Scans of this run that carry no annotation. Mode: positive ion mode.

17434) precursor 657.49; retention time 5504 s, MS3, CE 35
184.117 11
236.839 9
474.494 19
598.518 100

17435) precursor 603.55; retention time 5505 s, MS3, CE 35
179.227 17
186.055 18
200.272 12
243.242 16
247.358 67
263.257 33
265.336 50
266.253 41
267.293 47
319.334 27
320.302 49
321.466 30
323.497 25
339.427 100
340.732 18
343.400 16
373.469 12
511.689 36

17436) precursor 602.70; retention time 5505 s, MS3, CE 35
175.022 34
188.080 14
204.009 6
209.410 8
247.390 8
248.925 18
264.612 12
265.244 43
277.434 22
320.406 100
336.457 17
395.488 6
493.740 6
528.980 14

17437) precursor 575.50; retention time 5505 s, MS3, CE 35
163.086 10
171.274 10
175.186 23
189.264 19
203.230 17
217.307 12
239.005 96
245.243 31
249.392 14
263.295 100
265.321 8
301.374 8
313.311 16
319.432 76
399.513 16
483.543 25
501.630 40
519.697 21

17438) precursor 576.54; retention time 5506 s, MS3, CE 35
175.164 25
185.124 18
189.013 26
221.016 21
235.355 39
239.136 100
245.255 66
246.483 44
249.343 20
255.372 20
263.343 97
313.495 35
319.338 80
320.289 22
361.308 28
501.525 43
502.688 44
519.471 17

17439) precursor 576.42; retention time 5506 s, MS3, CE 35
174.980 9
176.580 12
199.116 9
221.231 17
239.156 62
240.321 10
246.389 28
263.292 100
264.288 72
286.353 9
314.429 10
319.400 56
320.475 50
399.164 8
433.888 10
464.053 11
501.528 9
502.541 35

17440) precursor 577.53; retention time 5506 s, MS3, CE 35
189.090 26
193.274 13
202.366 16
238.944 73
240.311 40
245.356 25
247.519 15
263.206 100
264.310 65
265.487 18
301.220 13
302.585 34
313.561 17
319.378 79
320.309 75
323.630 16
335.743 13
503.386 25

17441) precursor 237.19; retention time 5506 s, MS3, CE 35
79.938 5
81.047 6
109.102 7
124.935 7
137.029 7
149.141 8
163.111 3
166.953 3
177.103 3
219.143 100

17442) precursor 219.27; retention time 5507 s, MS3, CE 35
66.889 5
81.005 11
95.013 14
106.953 12
109.040 9
117.063 4
120.957 49
123.063 29
135.053 50
137.006 12
149.122 92
150.947 7
163.059 100
174.809 3
177.056 39
191.119 5

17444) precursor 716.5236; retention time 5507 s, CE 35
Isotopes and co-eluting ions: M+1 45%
575.558 100

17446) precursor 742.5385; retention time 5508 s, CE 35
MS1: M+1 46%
601.575 8
602.793 22
603.639 100

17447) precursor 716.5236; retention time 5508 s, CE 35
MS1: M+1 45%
575.485 100
576.516 19

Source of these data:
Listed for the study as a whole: food metagenome, blank sample
MS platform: LTQ-FT (Thermo Fisher Scientific)
Sample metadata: food: Cheeses (processed); organism: food metagenome
Project: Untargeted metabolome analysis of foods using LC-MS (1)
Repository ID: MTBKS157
